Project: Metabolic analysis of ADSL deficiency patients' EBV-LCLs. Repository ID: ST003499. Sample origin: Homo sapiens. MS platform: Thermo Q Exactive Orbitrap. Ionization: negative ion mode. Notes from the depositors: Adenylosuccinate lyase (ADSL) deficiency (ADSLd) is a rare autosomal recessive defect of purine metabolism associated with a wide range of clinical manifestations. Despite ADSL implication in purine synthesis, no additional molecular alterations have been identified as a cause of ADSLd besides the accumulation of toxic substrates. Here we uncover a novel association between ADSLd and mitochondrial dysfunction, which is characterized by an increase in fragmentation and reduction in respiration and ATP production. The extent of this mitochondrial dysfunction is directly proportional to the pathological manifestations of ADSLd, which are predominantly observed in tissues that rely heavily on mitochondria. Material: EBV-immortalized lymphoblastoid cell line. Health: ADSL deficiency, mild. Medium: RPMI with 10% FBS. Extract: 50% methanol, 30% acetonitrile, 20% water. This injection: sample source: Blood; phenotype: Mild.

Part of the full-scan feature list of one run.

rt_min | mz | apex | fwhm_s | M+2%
20.67 | 133.014 | 6.1e4 | 91 | -
20.67 | 414.848 | 4.2e4 | 10 | -
20.69 | 188.093 | 8.5e4 | 50 | -
20.74 | 191.020 | 2.0e5 | 149 | -
20.74 | 191.056 | 7.6e4 | 75 | -
20.74 | 262.145 | 5.9e4 | 52 | -
20.76 | 175.061 | 1.6e5 | 56 | -
20.76 | 99.009 | 5.9e4 | 12 | -
20.76 | 221.067 | 4.2e4 | 8 | -
20.78 | 123.902 | 3.8e5 | 46 | -
20.78 | 125.900 | 1.1e5 | 8 | -
20.80 | 147.066 | 4.3e4 | 115 | -
20.82 | 114.952 | 5.8e4 | 112 | -
20.84 | 111.009 | 4.6e4 | 42 | -
20.86 | 125.900 | 1.3e5 | 6 | -
20.88 | 114.938 | 8.3e4 | 19 | -
20.97 | 388.835 | 4.9e4 | 57 | -
21.03 | 117.929 | 1.1e5 | 31 | -
21.03 | 114.934 | 5.1e4 | 23 | -
21.07 | 200.986 | 6.8e4 | 66 | -
21.12 | 125.900 | 1.2e5 | 33 | -
21.16 | 85.030 | 3.2e5 | 101 | -
21.16 | 190.016 | 5.6e4 | 14 | -
21.18 | 78.919 | 3.2e5 | 22 | -
21.20 | 195.906 | 1.5e5 | 37 | -
21.20 | 235.122 | 5.1e4 | 20 | -
21.24 | 123.902 | 4.2e5 | 8 | -
21.35 | 78.919 | 3.4e5 | 37 | -
21.39 | 123.902 | 5.1e5 | 10 | -
21.39 | 80.917 | 3.8e5 | 31 | -
21.39 | 85.030 | 3.0e5 | 9 | -
21.41 | 116.929 | 5.3e5 | 14 | -
21.44 | 129.092 | 5.0e5 | 9 | -
21.50 | 123.902 | 4.8e5 | 9 | -
21.63 | 125.900 | 1.9e5 | 37 | -
21.65 | 166.051 | 5.8e4 | 223 | -
21.65 | 219.208 | 4.2e4 | 32 | -
21.69 | 123.902 | 5.2e5 | 9 | -
21.69 | 337.907 | 7.5e4 | 37 | -
21.71 | 310.994 | 5.0e4 | 139 | -
21.78 | 123.902 | 5.3e5 | 10 | -
21.78 | 118.918 | 4.5e4 | 8 | -
21.82 | 171.969 | 4.8e4 | 60 | -
21.86 | 219.207 | 5.4e4 | 9 | -
21.88 | 125.900 | 1.9e5 | 27 | -
21.88 | 111.009 | 4.8e4 | 8 | -
21.95 | 123.902 | 5.3e5 | 13 | -
21.97 | 264.909 | 6.8e4 | 106 | -
21.99 | 78.919 | 3.0e5 | 28 | -
22.01 | 114.936 | 8.9e4 | 78 | -
22.01 | 330.881 | 4.6e4 | 96 | -
22.14 | 219.161 | 4.2e4 | 112 | -
22.18 | 311.892 | 8.9e4 | 140 | -
22.18 | 370.873 | 5.3e4 | 61 | -
22.22 | 291.896 | 1.3e5 | 101 | -
22.24 | 272.884 | 1.1e5 | 9 | -
22.24 | 99.926 | 9.4e4 | 9 | -
22.24 | 397.860 | 8.4e4 | 43 | -
22.26 | 434.844 | 9.5e4 | 216 | -
22.31 | 122.994 | 7.7e4 | 5 | -
22.33 | 125.900 | 2.0e5 | 20 | -
22.33 | 298.047 | 4.4e4 | 117 | -
22.35 | 217.836 | 4.5e4 | 98 | -
22.39 | 500.815 | 7.4e4 | 116 | -
22.41 | 143.916 | 2.9e5 | 5 | -
22.41 | 195.906 | 2.5e5 | 6 | -
22.41 | 99.926 | 1.8e5 | 8 | -
22.41 | 117.929 | 1.7e5 | 5 | -
22.41 | 272.884 | 1.1e5 | 6 | -
22.41 | 192.911 | 9.2e4 | 8 | -
22.43 | 85.030 | 3.1e5 | 101 | -
22.43 | 94.993 | 2.7e5 | 8 | -
22.50 | 129.056 | 3.9e5 | 216 | -
22.50 | 417.857 | 6.4e4 | 53 | -
22.52 | 344.878 | 9.3e4 | 108 | -
22.54 | 125.900 | 2.0e5 | 10 | -
22.54 | 118.918 | 6.9e4 | 6 | -
22.56 | 114.936 | 8.0e4 | 9 | -
22.63 | 78.919 | 2.7e5 | 34 | -
22.71 | 114.936 | 8.1e4 | 6 | -
22.77 | 125.900 | 2.1e5 | 19 | -
22.82 | 114.936 | 7.8e4 | 25 | -
22.94 | 121.066 | 4.1e4 | 17 | -
22.97 | 118.918 | 4.7e4 | 5 | -
23.01 | 142.051 | 1.1e5 | 85 | -
23.03 | 123.902 | 5.3e5 | 10 | -
23.05 | 185.868 | 4.5e4 | 60 | -
23.07 | 78.919 | 2.5e5 | 14 | -
23.07 | 125.900 | 1.8e5 | 13 | -
23.07 | 219.143 | 4.9e4 | 19 | -
23.11 | 116.900 | 4.2e4 | 43 | -
23.18 | 219.210 | 4.7e4 | 55 | -
23.22 | 111.009 | 4.4e4 | 53 | -
23.24 | 125.900 | 2.0e5 | 6 | -
23.35 | 125.900 | 2.0e5 | 15 | -
23.39 | 450.843 | 4.5e4 | 55 | -
23.52 | 123.902 | 5.1e5 | 13 | -
23.52 | 125.900 | 1.8e5 | 11 | -
23.66 | 103.999 | 2.5e5 | 83 | -
23.75 | 125.900 | 1.7e5 | 6 | -
23.77 | 114.936 | 7.7e4 | 13 | -
23.79 | 219.207 | 4.7e4 | 19 | -
23.88 | 219.161 | 4.5e4 | 65 | -
23.92 | 76.970 | 2.0e5 | 368 | -
23.92 | 122.994 | 4.4e4 | 22 | -
23.98 | 125.900 | 1.8e5 | 17 | -
24.09 | 114.936 | 7.6e4 | 14 | -
24.11 | 125.900 | 1.8e5 | 14 | -
24.19 | 114.936 | 8.0e4 | 13 | -
24.34 | 142.051 | 9.0e4 | 5 | -
24.34 | 219.143 | 5.0e4 | 20 | -
24.34 | 219.211 | 4.7e4 | 58 | -
24.36 | 125.900 | 1.8e5 | 10 | -
24.36 | 94.993 | 8.9e4 | 6 | -
24.43 | 123.902 | 5.3e5 | 20 | -
24.43 | 116.900 | 4.7e4 | 9 | -
24.49 | 142.051 | 1.0e5 | 20 | -
24.51 | 125.900 | 1.9e5 | 14 | -
24.51 | 94.993 | 9.6e4 | 19 | -
24.60 | 134.865 | 4.4e4 | 25 | -
